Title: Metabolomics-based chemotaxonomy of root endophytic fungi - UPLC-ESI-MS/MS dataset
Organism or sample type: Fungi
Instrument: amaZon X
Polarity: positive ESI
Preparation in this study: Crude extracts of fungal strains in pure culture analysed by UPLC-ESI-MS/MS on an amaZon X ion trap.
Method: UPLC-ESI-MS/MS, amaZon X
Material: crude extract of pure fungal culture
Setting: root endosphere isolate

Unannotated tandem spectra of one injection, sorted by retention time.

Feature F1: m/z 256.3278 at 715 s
(116.1465 100)
(172.1025 36)
(130.0614 34)
(186.1994 34)
(237.0955 31)
(158.1063 25)
(214.2512 24)
(228.1712 23)
(114.1360 22)
(159.1053 15)
(135.1258 12)
(107.9641 10)
(213.1159 10)
(137.0844 10)

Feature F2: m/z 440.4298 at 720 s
(422.2016 100)
(423.1981 23)
(227.1607 22)
(404.2195 20)
(251.1490 14)
(172.0865 13)
(225.1308 11)
(405.2172 9)
(269.1196 9)
(252.0634 7)
(228.1989 6)
(226.0905 6)
(154.0785 6)
(216.0108 5)

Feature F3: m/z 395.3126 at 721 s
(311.2308 100)
(377.2899 94)
(269.2377 40)
(293.2229 30)
(378.2463 24)
(251.1687 23)
(307.2115 20)
(312.2015 20)
(375.3405 15)
(325.2279 14)
(271.1884 11)
(294.2137 10)
(253.1677 10)
(267.1576 10)

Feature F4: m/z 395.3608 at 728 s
(376.2239 100)
(377.2221 51)
(269.2549 24)
(311.2258 23)
(251.1644 20)
(293.1957 18)
(307.2263 12)
(241.1476 11)
(239.1390 11)
(325.1348 10)
(215.1322 10)
(268.0878 8)
(378.2919 6)
(225.1613 6)

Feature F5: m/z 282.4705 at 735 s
(265.2230 100)
(247.2648 96)
(177.1668 23)
(135.1315 17)
(191.2072 13)
(149.1145 13)
(163.1734 12)
(123.1026 11)
(165.0988 10)
(266.2029 10)
(248.2433 10)
(226.1885 8)
(137.1204 7)
(170.1831 6)

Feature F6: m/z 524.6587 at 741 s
(359.2106 100)
(313.2726 74)
(360.1769 60)
(359.6891 34)
(314.2163 17)
(360.7007 15)
(358.2284 14)
(361.2104 12)
(331.2754 9)
(387.1584 6)
(479.1576 6)
(315.3025 5)
(357.6517 4)
(481.1387 4)

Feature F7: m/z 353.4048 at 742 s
(334.0834 100)
(335.3274 97)
(321.2717 39)
(185.1468 36)
(270.9281 36)
(226.8658 25)
(295.0833 24)
(190.9285 24)
(238.0565 23)
(336.2718 21)
(258.9911 17)
(161.1449 15)
(181.0508 15)
(109.9896 12)

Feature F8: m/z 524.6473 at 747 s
(359.1920 100)
(313.2897 88)
(479.3235 86)
(359.7108 61)
(360.2322 43)
(360.6741 34)
(327.1774 27)
(506.2387 25)
(187.1502 20)
(505.1673 20)
(283.1442 19)
(433.1888 19)
(432.1258 18)
(507.2581 18)

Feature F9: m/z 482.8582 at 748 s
(357.2082 100)
(452.1927 23)
(355.2108 22)
(358.1778 19)
(295.2372 9)
(465.2278 6)
(356.1544 5)
(373.1574 3)
(324.2935 3)

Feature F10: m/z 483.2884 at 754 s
(311.2717 100)
(357.2263 58)
(200.2554 45)
(452.1742 44)
(255.2876 41)
(256.2598 41)
(228.2645 36)
(283.2397 34)
(355.2863 29)
(312.3204 20)
(466.2042 16)
(409.0843 16)
(284.3080 15)
(463.2975 13)

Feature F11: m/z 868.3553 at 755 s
(753.3436 100)
(807.4724 69)
(639.3011 53)
(665.3463 49)
(754.3552 43)
(809.4647 41)
(808.4600 26)
(849.4323 24)
(479.2460 23)
(641.3333 22)
(437.3017 17)
(411.2322 15)
(666.3404 14)
(763.5084 14)

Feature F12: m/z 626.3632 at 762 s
(545.2052 100)
(545.6813 67)
(229.1098 59)
(546.1903 47)
(544.2792 43)
(544.7312 28)
(574.2040 16)
(457.2418 16)
(444.2112 12)
(485.6722 11)
(546.6425 10)
(485.2618 9)
(456.9469 8)
(514.2545 8)

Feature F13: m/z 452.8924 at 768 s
(312.3828 100)
(313.3618 18)
(310.3137 11)
(436.1959 6)
(184.2099 6)
(314.3674 5)

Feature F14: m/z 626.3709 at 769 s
(545.1680 100)
(545.6568 95)
(546.2419 63)
(229.1038 50)
(546.7596 42)
(544.2141 37)
(371.1432 29)
(609.3372 28)
(607.3640 27)
(485.1554 26)
(516.2029 24)
(608.5024 21)
(374.3148 21)
(583.3561 19)

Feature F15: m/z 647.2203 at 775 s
(229.1433 100)
(545.2007 97)
(187.0492 47)
(595.2372 47)
(633.1225 44)
(596.2389 39)
(544.2062 36)
(545.7478 35)
(457.2452 34)
(544.7151 33)
(595.6819 30)
(351.2310 25)
(546.2228 25)
(485.2002 21)

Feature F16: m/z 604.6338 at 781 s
(523.1912 100)
(523.6907 52)
(589.1959 42)
(524.1750 38)
(229.1112 35)
(552.1917 24)
(591.1874 21)
(463.2152 17)
(524.6635 16)
(590.1956 13)
(457.1326 10)
(553.2272 10)
(552.7057 9)
(522.7113 9)

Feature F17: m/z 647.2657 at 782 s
(351.1868 100)
(291.1605 70)
(333.2434 70)
(633.2574 27)
(479.2605 26)
(441.2035 25)
(334.1377 24)
(352.2001 20)
(249.1709 16)
(545.2611 15)
(591.2617 14)
(335.0979 13)
(315.2721 12)
(629.3812 12)

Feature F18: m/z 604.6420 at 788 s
(523.1879 100)
(589.1882 46)
(523.6484 40)
(229.1658 32)
(524.1578 30)
(591.1120 28)
(552.1854 25)
(524.6504 17)
(590.1548 16)
(553.2273 15)
(552.7200 14)
(553.7173 14)
(493.1941 14)
(543.6370 12)

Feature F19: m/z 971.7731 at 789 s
(953.4517 100)
(457.2230 58)
(954.2599 45)
(565.3005 22)
(954.5035 19)
(793.1776 18)
(952.7144 17)
(794.3812 16)
(458.2293 16)
(566.1505 10)
(725.3799 10)
(793.3929 10)
(964.5129 9)
(893.4194 8)

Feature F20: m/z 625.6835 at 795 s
(523.2145 100)
(229.1092 99)
(573.2203 91)
(187.0464 76)
(573.7318 54)
(589.1923 47)
(574.2134 44)
(511.1710 40)
(524.2131 38)
(574.7267 35)
(523.7410 33)
(512.1638 26)
(545.7266 24)
(595.2338 24)

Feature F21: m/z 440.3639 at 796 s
(422.1995 100)
(423.1818 25)
(404.2140 23)
(227.1500 18)
(251.1281 12)
(172.1052 11)
(269.1603 9)
(225.1680 8)
(405.2343 8)
(421.3033 7)
(252.0244 7)
(226.0884 5)
(198.0213 4)
(196.0411 4)

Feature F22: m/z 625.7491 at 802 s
(523.2177 100)
(573.1821 87)
(589.1632 73)
(574.1902 69)
(524.2227 64)
(573.7062 54)
(229.1312 53)
(523.7323 53)
(590.1359 45)
(457.1422 33)
(591.2347 33)
(565.1757 32)
(574.6842 30)
(187.0208 30)

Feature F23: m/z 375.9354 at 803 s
(249.1553 100)
(251.1640 85)
(250.1572 33)
(223.1315 23)
(252.1775 18)
(157.1365 14)
(209.1707 14)
(277.1714 14)
(291.1721 11)
(235.1599 11)
(305.1468 9)
(263.1606 9)
(195.1598 8)
(211.1614 8)

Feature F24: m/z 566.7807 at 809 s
(387.2512 100)
(341.3100 58)
(387.7411 33)
(388.2228 33)
(388.7275 21)
(342.2961 15)
(507.1832 6)
(359.3384 5)
(415.2072 5)
(389.2102 5)
(385.7548 5)

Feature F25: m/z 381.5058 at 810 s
(269.0531 100)
(265.1780 100)
(364.3024 93)
(301.2098 86)
(329.3030 86)
(254.2092 86)
(324.9278 79)
(360.7794 65)
(145.1467 61)
(160.1404 59)
(367.2716 56)
(312.3346 52)
(363.2403 47)
(321.2088 29)

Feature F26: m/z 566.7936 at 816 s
(387.2278 100)
(341.3175 75)
(388.2280 52)
(387.7457 38)
(551.3894 37)
(388.7261 15)
(415.1417 10)
(342.3791 10)
(507.2299 9)
(389.1939 6)
(547.3493 6)
(548.1736 5)
(386.3312 5)
(327.2918 5)

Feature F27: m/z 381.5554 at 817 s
(339.0701 100)
(340.1371 29)
(299.3706 28)
(252.1085 23)
(295.2613 21)
(364.7460 18)
(361.9321 16)
(241.1119 16)
(334.9908 16)
(199.0672 15)
(127.0842 15)
(363.3624 15)
(117.0780 14)
(288.0536 13)

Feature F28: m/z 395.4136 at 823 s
(311.2042 100)
(377.2746 77)
(269.2069 36)
(293.1899 34)
(251.1951 24)
(378.2657 23)
(325.2261 19)
(312.2064 18)
(307.2040 16)
(294.2303 11)
(253.1810 11)
(271.1641 11)
(283.2021 10)
(335.2572 9)

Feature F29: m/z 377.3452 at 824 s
(171.1455 100)
(159.1526 96)
(293.1674 83)
(251.1265 74)
(157.1217 71)
(253.1665 55)
(197.1283 49)
(249.1633 27)
(209.1377 25)
(183.1146 24)
(185.1339 24)
(223.1415 23)
(237.0967 23)
(211.1447 21)

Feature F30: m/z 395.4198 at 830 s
(377.2864 100)
(311.2125 96)
(269.1955 38)
(293.2267 33)
(251.1677 32)
(307.2048 25)
(325.2200 16)
(312.2294 16)
(376.3071 15)
(378.2758 13)
(241.1727 13)
(271.1199 11)
(268.1569 11)
(375.2671 9)
